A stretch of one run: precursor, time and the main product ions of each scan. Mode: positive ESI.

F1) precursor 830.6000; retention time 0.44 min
> 139.909 <3>
> 139.919 <18>
> 208.972 <4>
> 240.868 <73>
> 241.875 <3>
> 325.849 <7>
> 341.820 <100>
> 412.991 <3>
> 426.787 <15>
> 426.803 <10>
> 442.744 <3>
> 442.768 <25>
> 527.741 <18>
> 527.769 <3>
> 534.708 <2>
> 543.715 <17>
> 543.744 <2>
> 544.781 <4>
> 545.727 <2>
> 582.008 <3>
> 628.704 <5>
> 630.684 <2>
> 701.657 <2>
> 731.650 <2>

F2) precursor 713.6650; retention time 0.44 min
> 139.911 <13>
> 139.921 <27>
> 150.948 <2>
> 174.899 <4>
> 208.968 <2>
> 208.976 <6>
> 224.891 <5>
> 224.902 <6>
> 240.867 <100>
> 242.861 <2>
> 309.920 <10>
> 325.842 <22>
> 325.856 <8>
> 341.818 <17>
> 341.845 <3>
> 348.874 <2>
> 408.912 <5>
> 409.877 <3>
> 410.827 <5>
> 426.786 <4>
> 426.813 <3>
> 442.770 <5>
> 442.786 <6>
> 449.745 <4>
> 527.771 <7>
> 595.077 <4>
> 596.750 <2>

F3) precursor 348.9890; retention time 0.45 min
> 112.101 <23>
> 140.987 <4>
> 140.996 <15>
> 141.997 <6>
> 142.019 <4>
> 143.957 <6>
> 145.981 <6>
> 153.000 <9>
> 155.083 <8>
> 157.026 <8>
> 159.000 <4>
> 159.013 <5>
> 167.123 <4>
> 169.030 <10>
> 171.043 <34>
> 173.023 <6>
> 173.999 <4>
> 184.994 <17>
> 187.000 <10>
> 187.012 <15>
> 189.965 <15>
> 190.977 <5>
> 200.011 <15>
> 202.027 <4>
> 215.033 <100>
> 215.116 <4>
> 217.012 <6>
> 218.035 <5>
> 233.016 <6>
> 246.017 <11>
> 259.022 <7>
> 260.039 <10>
> 261.034 <17>
> 331.170 <12>
> 332.163 <11>
> 332.188 <11>

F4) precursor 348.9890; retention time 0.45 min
> 97.081 <14>
> 112.104 <11>
> 145.060 <14>
> 145.978 <21>
> 154.001 <10>
> 155.080 <8>
> 156.011 <13>
> 156.023 <14>
> 157.025 <19>
> 159.017 <11>
> 161.963 <18>
> 161.971 <11>
> 162.975 <9>
> 169.027 <27>
> 169.095 <8>
> 171.048 <61>
> 173.027 <13>
> 184.988 <28>
> 187.007 <64>
> 189.965 <24>
> 200.006 <19>
> 215.033 <100>
> 215.044 <14>
> 233.046 <10>
> 246.011 <32>
> 253.103 <12>
> 259.022 <43>
> 259.034 <15>
> 261.032 <16>
> 261.044 <27>
> 287.137 <13>
> 305.028 <12>
> 331.158 <8>
> 331.171 <9>
> 332.167 <40>
> 332.181 <25>

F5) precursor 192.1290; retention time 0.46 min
> 59.049 <3>
> 70.066 <4>
> 79.055 <8>
> 81.071 <7>
> 94.067 <2>
> 96.082 <6>
> 98.097 <100>
> 99.101 <5>
> 108.081 <2>
> 114.091 <4>
> 116.107 <8>
> 138.128 <2>
> 156.140 <11>
> 174.150 <13>

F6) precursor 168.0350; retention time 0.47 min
> 68.046 <10>
> 77.037 <28>
> 78.035 <24>
> 79.057 <11>
> 80.047 <10>
> 81.058 <11>
> 83.016 <12>
> 83.089 <17>
> 92.045 <15>
> 92.053 <30>
> 94.039 <16>
> 94.064 <87>
> 95.071 <19>
> 96.044 <11>
> 106.065 <10>
> 106.072 <28>
> 107.042 <16>
> 107.073 <19>
> 108.080 <14>
> 120.083 <14>
> 121.082 <10>
> 121.089 <12>
> 122.058 <100>
> 122.065 <90>
> 122.097 <17>
> 122.106 <12>
> 123.094 <9>
> 124.070 <13>
> 136.077 <42>
> 137.054 <13>
> 138.052 <17>
> 138.060 <50>
> 141.073 <19>
> 150.061 <10>
> 151.062 <77>
> 151.070 <39>

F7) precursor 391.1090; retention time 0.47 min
> 70.066 <4>
> 87.048 <2>
> 122.057 <2>
> 130.057 <5>
> 134.123 <3>
> 140.090 <2>
> 142.103 <13>
> 150.052 <3>
> 156.144 <3>
> 165.060 <3>
> 174.149 <21>
> 175.154 <3>
> 177.100 <3>
> 181.143 <3>
> 182.129 <18>
> 182.140 <21>
> 183.149 <5>
> 187.090 <2>
> 191.113 <2>
> 192.162 <71>
> 193.159 <3>
> 193.169 <6>
> 194.049 <5>
> 200.146 <100>
> 201.150 <6>
> 202.012 <3>
> 202.118 <2>
> 211.072 <8>
> 211.089 <2>
> 241.075 <2>
> 257.133 <3>
> 258.127 <2>
> 259.093 <2>
> 299.143 <3>
> 345.129 <2>

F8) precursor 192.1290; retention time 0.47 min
> 59.049 <4>
> 70.065 <5>
> 79.054 <7>
> 81.068 <5>
> 81.073 <2>
> 94.065 <3>
> 96.081 <8>
> 98.097 <100>
> 99.100 <6>
> 108.082 <2>
> 114.093 <5>
> 116.108 <10>
> 131.073 <4>
> 138.128 <2>
> 156.138 <9>
> 174.149 <12>

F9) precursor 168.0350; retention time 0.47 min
> 77.040 <16>
> 78.033 <16>
> 80.049 <28>
> 82.064 <16>
> 91.051 <11>
> 91.062 <9>
> 93.057 <11>
> 93.066 <12>
> 94.061 <31>
> 94.070 <53>
> 106.066 <32>
> 107.075 <26>
> 107.082 <31>
> 108.042 <18>
> 108.077 <10>
> 108.083 <22>
> 109.078 <12>
> 110.077 <11>
> 110.097 <9>
> 122.060 <100>
> 122.072 <15>
> 122.099 <18>
> 123.055 <14>
> 123.068 <10>
> 123.109 <15>
> 124.076 <9>
> 136.038 <16>
> 136.074 <24>
> 138.051 <39>
> 138.058 <48>
> 150.049 <17>
> 150.059 <28>
> 151.061 <76>
> 151.070 <79>
> 151.125 <10>
> 152.070 <11>

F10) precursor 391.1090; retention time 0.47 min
> 82.067 <3>
> 86.066 <3>
> 87.060 <3>
> 98.096 <3>
> 98.104 <4>
> 108.044 <2>
> 116.107 <3>
> 129.072 <2>
> 142.104 <13>
> 144.082 <2>
> 152.041 <2>
> 155.088 <3>
> 156.138 <6>
> 166.067 <2>
> 174.090 <2>
> 174.148 <19>
> 175.150 <3>
> 181.106 <4>
> 181.138 <4>
> 182.135 <46>
> 192.161 <69>
> 193.165 <8>
> 194.043 <4>
> 194.057 <2>
> 200.145 <100>
> 211.065 <6>
> 211.077 <12>
> 232.144 <2>
> 240.083 <2>
> 255.115 <3>
> 298.137 <2>
> 314.098 <2>
> 328.180 <2>
> 332.229 <3>
> 333.152 <3>
> 358.266 <2>

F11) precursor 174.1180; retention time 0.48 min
> 59.049 <5>
> 70.065 <42>
> 77.041 <3>
> 79.052 <10>
> 79.057 <4>
> 81.072 <7>
> 82.061 <3>
> 82.068 <4>
> 84.081 <2>
> 94.067 <4>
> 96.083 <6>
> 98.097 <100>
> 99.099 <4>
> 108.082 <4>
> 112.112 <2>
> 114.092 <5>
> 116.072 <2>
> 116.110 <12>
> 128.106 <2>
> 130.070 <4>
> 131.075 <2>
> 138.128 <4>
> 156.139 <5>

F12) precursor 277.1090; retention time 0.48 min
> 76.050 <19>
> 97.033 <14>
> 98.060 <100>
> 99.043 <20>
> 99.048 <13>
> 102.053 <34>
> 116.071 <17>
> 122.058 <18>
> 122.091 <22>
> 123.070 <19>
> 124.077 <14>
> 128.044 <16>
> 130.077 <12>
> 137.085 <61>
> 140.067 <24>
> 156.071 <17>
> 159.121 <12>
> 162.085 <21>
> 162.094 <36>
> 163.093 <19>
> 176.111 <30>
> 177.030 <13>
> 180.107 <20>
> 186.088 <14>
> 188.092 <12>
> 201.049 <22>
> 204.093 <13>
> 204.112 <30>
> 214.147 <13>
> 215.153 <19>
> 217.131 <12>
> 218.116 <14>
> 220.136 <13>
> 232.092 <14>
> 260.105 <19>
> 260.135 <18>

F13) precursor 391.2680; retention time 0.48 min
> 120.067 <8>
> 130.044 <9>
> 142.107 <10>
> 151.960 <10>
> 152.068 <7>
> 155.048 <19>
> 156.086 <12>
> 156.136 <9>
> 157.975 <8>
> 158.090 <16>
> 164.106 <11>
> 174.125 <8>
> 174.146 <44>
> 174.156 <25>
> 182.138 <42>
> 187.964 <9>
> 191.119 <9>
> 192.153 <15>
> 192.163 <79>
> 199.089 <7>
> 200.144 <100>
> 200.153 <57>
> 202.030 <10>
> 206.095 <9>
> 215.128 <11>
> 227.958 <9>
> 235.158 <9>
> 247.053 <9>
> 271.080 <12>
> 276.115 <17>
> 286.082 <8>
> 286.190 <11>
> 287.107 <8>
> 294.185 <8>
> 321.183 <8>
> 374.230 <10>

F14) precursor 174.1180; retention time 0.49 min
> 59.050 <3>
> 68.051 <3>
> 70.065 <35>
> 79.056 <10>
> 81.058 <4>
> 81.071 <10>
> 82.065 <3>
> 82.072 <2>
> 83.074 <2>
> 94.072 <7>
> 96.083 <15>
> 98.097 <100>
> 99.099 <7>
> 114.094 <5>
> 116.111 <5>
> 128.067 <2>
> 130.062 <3>
> 138.129 <4>
> 144.085 <2>
> 156.139 <14>

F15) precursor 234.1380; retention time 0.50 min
> 70.061 <7>
> 79.053 <5>
> 81.072 <4>
> 94.067 <11>
> 96.082 <11>
> 96.086 <6>
> 97.089 <4>
> 98.097 <100>
> 101.060 <34>
> 105.073 <5>
> 106.067 <4>
> 110.098 <6>
> 112.119 <6>
> 114.091 <29>
> 116.050 <14>
> 116.109 <10>
> 121.086 <7>
> 121.093 <6>
> 128.105 <7>
> 130.065 <8>
> 133.066 <5>
> 134.061 <38>
> 138.129 <4>
> 146.097 <9>
> 146.120 <14>
> 147.070 <7>
> 156.136 <23>
> 156.145 <9>
> 160.109 <6>
> 162.134 <7>
> 174.090 <5>
> 174.114 <7>
> 174.146 <25>
> 176.069 <5>
> 190.093 <5>
> 216.141 <5>

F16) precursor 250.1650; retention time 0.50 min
> 84.090 <20>
> 96.085 <28>
> 97.073 <14>
> 98.098 <93>
> 106.069 <24>
> 114.089 <25>
> 114.098 <18>
> 116.061 <18>
> 120.082 <17>
> 122.059 <18>
> 122.097 <100>
> 130.047 <27>
> 130.056 <27>
> 131.066 <15>
> 132.078 <26>
> 136.117 <18>
> 138.127 <19>
> 146.061 <17>
> 147.079 <18>
> 148.114 <26>
> 156.139 <22>
> 156.149 <22>
> 157.141 <15>
> 162.089 <19>
> 172.113 <26>
> 174.146 <21>
> 175.101 <19>
> 176.095 <17>
> 181.096 <24>
> 186.110 <49>
> 188.121 <21>
> 190.086 <41>
> 192.150 <18>
> 204.095 <27>
> 205.136 <24>
> 232.134 <16>

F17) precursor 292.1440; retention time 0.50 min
> 80.055 <25>
> 84.043 <18>
> 88.040 <20>
> 97.032 <18>
> 98.096 <44>
> 101.020 <73>
> 101.027 <31>
> 112.112 <20>
> 114.091 <37>
> 116.105 <17>
> 122.098 <17>
> 123.084 <18>
> 130.053 <55>
> 132.081 <17>
> 134.100 <38>
> 136.068 <20>
> 136.081 <24>
> 138.125 <17>
> 147.062 <21>
> 151.098 <41>
> 156.137 <100>
> 171.084 <16>
> 172.144 <33>
> 174.149 <74>
> 174.167 <22>
> 189.082 <19>
> 192.098 <19>
> 202.168 <19>
> 216.144 <17>
> 231.114 <16>
> 247.072 <16>
> 247.118 <34>
> 248.166 <42>
> 274.106 <24>
> 274.151 <16>
> 274.166 <26>

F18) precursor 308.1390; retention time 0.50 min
> 101.024 <100>
> 101.029 <47>
> 108.089 <4>
> 111.043 <5>
> 118.048 <4>
> 120.047 <4>
> 122.103 <4>
> 131.024 <4>
> 132.102 <4>
> 134.066 <4>
> 135.094 <4>
> 138.056 <8>
> 141.050 <4>
> 141.058 <13>
> 141.066 <9>
> 145.076 <4>
> 151.004 <4>
> 151.094 <4>
> 152.041 <7>
> 159.065 <76>
> 160.066 <6>
> 175.115 <4>
> 180.103 <5>
> 182.120 <5>
> 192.097 <4>
> 194.116 <5>
> 205.078 <4>
> 218.081 <5>
> 244.122 <4>
> 246.131 <4>
> 248.049 <4>
> 248.189 <5>
> 259.068 <4>
> 262.155 <4>
> 277.130 <4>
> 290.166 <5>

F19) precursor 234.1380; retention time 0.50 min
> 69.073 <7>
> 79.057 <7>
> 87.048 <7>
> 94.067 <10>
> 96.078 <8>
> 98.096 <100>
> 99.101 <8>
> 101.060 <36>
> 114.090 <16>
> 114.096 <8>
> 116.049 <11>
> 116.103 <8>
> 116.111 <10>
> 121.090 <11>
> 122.097 <7>
> 134.060 <39>
> 134.068 <7>
> 134.099 <10>
> 142.104 <8>
> 146.091 <13>
> 146.099 <6>
> 146.119 <33>
> 147.053 <8>
> 156.139 <50>
> 158.097 <8>
> 160.082 <16>
> 172.108 <8>
> 172.143 <6>
> 174.090 <24>
> 174.104 <16>
> 174.149 <35>
> 176.074 <18>
> 176.105 <9>
> 190.090 <10>
> 216.150 <9>
> 219.094 <12>

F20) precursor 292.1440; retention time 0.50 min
> 91.059 <55>
> 96.083 <56>
> 98.097 <100>
> 101.021 <82>
> 101.029 <35>
> 112.121 <39>
> 116.104 <25>
> 124.081 <28>
> 130.056 <31>
> 138.136 <25>
> 141.008 <27>
> 142.035 <28>
> 149.076 <27>
> 151.095 <44>
> 151.103 <54>
> 156.057 <25>
> 156.110 <25>
> 157.053 <38>
> 159.080 <29>
> 160.085 <32>
> 162.069 <36>
> 164.039 <27>
> 164.077 <24>
> 168.062 <26>
> 172.044 <27>
> 174.112 <27>
> 174.151 <97>
> 175.093 <30>
> 176.068 <32>
> 188.107 <31>
> 211.073 <24>
> 234.145 <75>
> 248.168 <34>
> 275.145 <32>
> 276.170 <29>
> 292.140 <35>

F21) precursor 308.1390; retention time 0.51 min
> 101.024 <100>
> 102.028 <4>
> 102.053 <6>
> 110.071 <5>
> 113.060 <10>
> 114.053 <4>
> 116.069 <4>
> 124.082 <5>
> 134.059 <4>
> 135.080 <4>
> 138.056 <8>
> 141.059 <14>
> 147.073 <7>
> 150.091 <8>
> 152.072 <13>
> 157.055 <7>
> 159.067 <78>
> 160.070 <5>
> 162.130 <6>
> 170.082 <4>
> 174.161 <5>
> 181.089 <3>
> 196.063 <7>
> 196.102 <4>
> 200.147 <4>
> 204.146 <4>
> 206.031 <4>
> 210.072 <7>
> 220.102 <7>
> 221.139 <4>
> 244.115 <7>
> 246.142 <4>
> 265.140 <4>
> 274.106 <4>
> 291.135 <4>
> 291.173 <4>

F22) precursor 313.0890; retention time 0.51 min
> 70.070 <7>
> 97.083 <9>
> 98.060 <11>
> 98.101 <8>
> 114.051 <8>
> 114.091 <9>
> 122.994 <14>
> 130.053 <8>
> 135.055 <36>
> 136.066 <11>
> 144.065 <47>
> 154.079 <10>
> 156.976 <10>
> 158.103 <7>
> 163.049 <11>
> 168.000 <9>
> 172.083 <8>
> 179.091 <11>
> 180.061 <9>
> 180.111 <13>
> 192.142 <9>
> 196.133 <11>
> 198.077 <30>
> 198.086 <17>
> 199.084 <10>
> 208.094 <9>
> 213.113 <7>
> 223.088 <14>
> 226.087 <11>
> 228.128 <13>
> 234.115 <8>
> 241.093 <72>
> 241.107 <100>
> 268.141 <10>
> 281.056 <8>
> 296.155 <10>

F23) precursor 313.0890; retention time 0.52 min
> 70.064 <7>
> 98.099 <14>
> 102.059 <14>
> 109.038 <16>
> 110.080 <7>
> 116.075 <9>
> 118.046 <7>
> 126.063 <7>
> 128.065 <8>
> 135.055 <19>
> 144.057 <10>
> 144.064 <24>
> 144.081 <6>
> 144.090 <11>
> 146.063 <8>
> 149.063 <7>
> 149.119 <5>
> 152.971 <6>
> 156.135 <6>
> 163.999 <6>
> 165.980 <16>
> 167.051 <9>
> 169.086 <12>
> 183.056 <9>
> 195.065 <6>
> 198.078 <28>
> 199.090 <24>
> 214.142 <7>
> 217.117 <8>
> 223.085 <14>
> 226.088 <6>
> 235.010 <7>
> 240.106 <6>
> 241.095 <100>
> 242.098 <32>
> 256.159 <10>

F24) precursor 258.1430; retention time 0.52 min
> 84.045 <6>
> 96.041 <6>
> 96.078 <11>
> 96.083 <9>
> 97.064 <20>
> 100.075 <8>
> 101.039 <6>
> 101.063 <6>
> 104.111 <7>
> 109.092 <9>
> 114.094 <100>
> 115.098 <6>
> 119.083 <14>
> 120.090 <6>
> 123.085 <10>
> 128.111 <14>
> 134.068 <7>
> 134.102 <7>
> 136.037 <7>
> 136.048 <6>
> 140.042 <8>
> 150.089 <10>
> 152.108 <11>
> 158.058 <16>
> 158.066 <13>
> 173.143 <9>
> 174.137 <16>
> 179.122 <8>
> 180.143 <9>
> 182.128 <13>
> 186.092 <7>
> 200.101 <19>
> 206.130 <20>
> 213.104 <10>
> 213.115 <6>
> 216.076 <6>

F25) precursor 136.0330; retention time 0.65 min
> 67.033 <2>
> 92.025 <15>
> 94.041 <6>
> 109.049 <2>
> 119.036 <100>
> 120.036 <5>

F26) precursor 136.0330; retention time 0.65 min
> 67.030 <4>
> 92.026 <25>
> 94.035 <3>
> 94.043 <7>
> 119.037 <100>
> 120.043 <3>

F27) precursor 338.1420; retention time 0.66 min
> 74.061 <4>
> 110.060 <6>
> 116.051 <100>
> 117.055 <5>
> 127.089 <5>
> 128.065 <6>
> 128.107 <5>
> 131.055 <6>
> 132.047 <5>
> 140.069 <5>
> 141.102 <5>
> 142.084 <5>
> 146.045 <8>
> 151.052 <4>
> 159.113 <4>
> 162.053 <5>
> 166.091 <6>
> 172.036 <5>
> 172.057 <6>
> 175.123 <69>
> 176.133 <5>
> 177.051 <5>
> 177.081 <6>
> 180.081 <8>
> 182.944 <5>
> 186.072 <5>
> 191.072 <7>
> 195.070 <5>
> 204.104 <6>
> 209.122 <6>
> 209.133 <8>
> 209.165 <5>
> 251.104 <6>
> 258.138 <6>
> 272.008 <4>
> 302.105 <7>

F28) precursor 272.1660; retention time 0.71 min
> 55.053 <2>
> 74.060 <7>
> 77.038 <4>
> 82.066 <2>
> 84.079 <3>
> 85.029 <3>
> 93.047 <4>
> 95.088 <3>
> 96.082 <16>
> 96.093 <2>
> 97.065 <8>
> 97.087 <10>
> 98.098 <22>
> 102.055 <10>
> 103.056 <4>
> 105.076 <5>
> 113.071 <2>
> 114.091 <57>
> 115.092 <3>
> 119.089 <3>
> 121.100 <8>
> 123.015 <4>
> 127.071 <3>
> 128.111 <3>
> 138.128 <100>
> 139.123 <2>
> 139.136 <5>
> 154.060 <3>
> 157.981 <5>
> 160.076 <5>
> 167.116 <2>
> 172.107 <7>
> 177.103 <3>
> 198.115 <17>
> 200.033 <2>
> 227.103 <3>

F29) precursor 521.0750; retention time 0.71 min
> 152.031 <16>
> 161.081 <15>
> 170.042 <7>
> 175.977 <7>
> 178.068 <11>
> 188.032 <8>
> 202.003 <7>
> 210.047 <7>
> 221.052 <56>
> 221.064 <42>
> 223.085 <8>
> 239.046 <7>
> 239.061 <10>
> 239.069 <8>
> 243.003 <6>
> 263.003 <53>
> 263.017 <100>
> 264.016 <10>
> 287.012 <8>
> 305.016 <15>
> 305.030 <23>
> 306.016 <7>
> 306.027 <15>
> 308.094 <10>
> 339.020 <10>
> 347.034 <7>
> 356.005 <7>
> 371.053 <9>
> 371.076 <9>
> 374.066 <15>
> 375.040 <6>
> 392.058 <78>
> 393.056 <21>
> 394.068 <6>
> 403.022 <9>
> 414.881 <9>

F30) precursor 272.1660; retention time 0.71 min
> 56.052 <5>
> 58.067 <6>
> 76.057 <9>
> 93.069 <5>
> 95.085 <5>
> 96.078 <11>
> 96.085 <23>
> 97.060 <10>
> 97.068 <6>
> 97.075 <7>
> 97.087 <18>
> 97.093 <26>
> 98.095 <32>
> 98.104 <14>
> 99.100 <5>
> 99.105 <6>
> 102.055 <19>
> 113.063 <7>
> 114.048 <5>
> 114.092 <100>
> 116.071 <11>
> 118.052 <13>
> 121.103 <35>
> 125.080 <5>
> 128.110 <8>
> 138.128 <97>
> 139.066 <6>
> 139.134 <8>
> 142.087 <6>
> 146.068 <6>
> 148.012 <5>
> 151.081 <6>
> 157.978 <9>
> 172.115 <7>
> 212.098 <5>
> 212.128 <6>

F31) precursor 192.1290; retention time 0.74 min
> 59.049 <3>
> 59.054 <3>
> 70.068 <6>
> 79.054 <6>
> 81.067 <6>
> 82.066 <4>
> 94.070 <5>
> 95.060 <2>
> 96.080 <4>
> 96.090 <2>
> 98.098 <100>
> 99.104 <4>
> 108.080 <5>
> 110.096 <3>
> 112.121 <3>
> 114.091 <3>
> 114.096 <8>
> 116.099 <3>
> 116.108 <17>
> 117.114 <4>
> 130.124 <4>
> 138.129 <7>
> 154.123 <3>
> 156.140 <15>
> 156.151 <2>
> 174.080 <3>
> 174.150 <19>
> 174.161 <3>

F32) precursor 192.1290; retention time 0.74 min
> 59.048 <3>
> 59.054 <3>
> 70.061 <3>
> 76.016 <2>
> 80.049 <4>
> 81.067 <5>
> 81.080 <3>
> 82.074 <5>
> 91.059 <3>
> 94.069 <3>
> 96.081 <4>
> 98.097 <100>
> 99.098 <6>
> 99.103 <13>
> 102.090 <3>
> 108.081 <2>
> 112.113 <2>
> 114.098 <6>
> 116.110 <17>
> 118.057 <3>
> 130.128 <2>
> 138.133 <3>
> 146.100 <6>
> 156.139 <19>
> 157.130 <2>
> 157.143 <5>
> 174.152 <15>
> 175.154 <6>

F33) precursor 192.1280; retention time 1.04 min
> 59.048 <6>
> 70.063 <18>
> 79.055 <6>
> 80.046 <7>
> 81.071 <14>
> 82.075 <10>
> 96.082 <8>
> 98.097 <100>
> 99.102 <12>
> 106.032 <10>
> 108.088 <6>
> 118.061 <6>
> 122.100 <13>
> 130.075 <28>
> 131.070 <11>
> 131.077 <13>
> 132.077 <6>
> 132.087 <10>
> 132.990 <16>
> 133.045 <8>
> 133.064 <6>
> 134.104 <6>
> 135.043 <8>
> 146.058 <6>
> 146.100 <7>
> 147.052 <9>
> 147.096 <6>
> 148.112 <8>
> 152.001 <6>
> 156.125 <7>
> 157.148 <6>
> 161.072 <6>
> 163.053 <9>
> 174.101 <6>
> 174.145 <28>
> 174.154 <13>

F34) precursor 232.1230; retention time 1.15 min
> 55.055 <4>
> 72.045 <19>
> 74.065 <9>
> 83.078 <7>
> 83.086 <10>
> 85.029 <22>
> 86.025 <4>
> 86.036 <5>
> 86.060 <4>
> 98.093 <7>
> 99.054 <4>
> 102.063 <5>
> 110.096 <10>
> 114.057 <43>
> 122.978 <4>
> 132.006 <4>
> 132.060 <39>
> 132.070 <34>
> 133.076 <6>
> 140.921 <5>
> 149.050 <11>
> 150.988 <5>
> 153.029 <16>
> 158.057 <5>
> 168.062 <5>
> 174.150 <6>
> 176.073 <4>
> 186.084 <4>
> 189.114 <4>
> 190.096 <4>
> 196.135 <8>
> 214.143 <100>
> 215.097 <5>
> 215.138 <8>
> 215.144 <19>
> 215.158 <9>

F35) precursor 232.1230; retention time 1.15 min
> 56.049 <7>
> 60.045 <8>
> 72.042 <16>
> 73.051 <4>
> 79.060 <5>
> 81.067 <5>
> 83.085 <32>
> 85.029 <17>
> 86.028 <4>
> 86.096 <4>
> 91.053 <7>
> 96.046 <4>
> 97.084 <4>
> 98.101 <5>
> 100.038 <4>
> 114.055 <24>
> 115.036 <9>
> 115.060 <14>
> 116.071 <4>
> 120.089 <4>
> 120.975 <5>
> 121.087 <4>
> 132.068 <63>
> 132.075 <12>
> 132.937 <5>
> 133.069 <5>
> 133.084 <4>
> 141.120 <5>
> 154.997 <5>
> 169.020 <14>
> 170.058 <7>
> 199.096 <5>
> 214.144 <100>
> 214.153 <54>
> 215.148 <8>
> 215.164 <5>

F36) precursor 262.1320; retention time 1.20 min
> 58.067 <7>
> 83.089 <5>
> 96.042 <12>
> 97.028 <14>
> 99.046 <14>
> 108.044 <5>
> 112.114 <16>
> 112.120 <5>
> 116.073 <11>
> 118.050 <8>
> 120.066 <5>
> 126.056 <5>
> 126.062 <5>
> 130.035 <6>
> 130.093 <10>
> 136.108 <5>
> 144.064 <16>
> 145.049 <11>
> 145.077 <7>
> 156.136 <11>
> 158.986 <7>
> 162.067 <8>
> 162.081 <12>
> 165.093 <5>
> 170.126 <10>
> 178.120 <6>
> 185.914 <5>
> 186.966 <7>
> 188.994 <6>
> 200.044 <5>
> 207.996 <5>
> 214.084 <10>
> 218.034 <9>
> 244.154 <100>
> 245.159 <5>
> 246.154 <7>

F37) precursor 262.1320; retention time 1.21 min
> 55.062 <5>
> 72.047 <9>
> 86.069 <4>
> 94.062 <6>
> 95.072 <4>
> 96.043 <28>
> 97.029 <14>
> 97.052 <8>
> 98.064 <8>
> 102.922 <10>
> 112.111 <10>
> 112.117 <4>
> 116.074 <4>
> 123.921 <7>
> 125.049 <4>
> 126.055 <11>
> 127.036 <10>
> 127.048 <4>
> 130.047 <12>
> 137.967 <5>
> 138.124 <4>
> 144.064 <22>
> 147.035 <4>
> 148.110 <6>
> 156.146 <18>
> 160.109 <6>
> 162.075 <6>
> 171.089 <4>
> 172.074 <4>
> 199.043 <4>
> 226.140 <7>
> 226.150 <9>
> 227.145 <6>
> 228.135 <4>
> 244.156 <100>
> 245.166 <10>

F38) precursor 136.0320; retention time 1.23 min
> 67.033 <2>
> 77.016 <2>
> 92.023 <7>
> 92.030 <14>
> 94.037 <11>
> 94.044 <5>
> 108.043 <2>
> 109.054 <4>
> 119.034 <100>
> 120.038 <7>

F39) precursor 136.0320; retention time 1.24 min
> 81.050 <3>
> 91.063 <3>
> 92.024 <25>
> 92.032 <5>
> 93.013 <2>
> 93.035 <7>
> 95.073 <3>
> 107.072 <4>
> 119.035 <100>
> 120.035 <3>
> 120.043 <2>

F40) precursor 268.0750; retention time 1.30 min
> 108.081 <12>
> 109.074 <7>
> 111.060 <5>
> 119.032 <8>
> 119.047 <5>
> 120.079 <6>
> 126.091 <5>
> 126.128 <8>
> 126.134 <11>
> 136.062 <100>
> 137.006 <7>
> 139.055 <6>
> 139.092 <6>
> 149.094 <6>
> 152.064 <7>
> 153.056 <6>
> 158.904 <7>
> 164.943 <7>
> 166.135 <6>
> 177.130 <7>
> 194.078 <6>
> 202.051 <10>
> 206.082 <7>
> 207.157 <5>
> 208.851 <7>
> 209.953 <6>
> 223.008 <6>
> 225.088 <10>
> 251.134 <8>

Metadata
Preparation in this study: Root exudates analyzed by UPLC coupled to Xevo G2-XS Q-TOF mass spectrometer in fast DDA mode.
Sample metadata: run type: pooled QC
Project: CoverCrop RootExudates LCMS/MS DDA
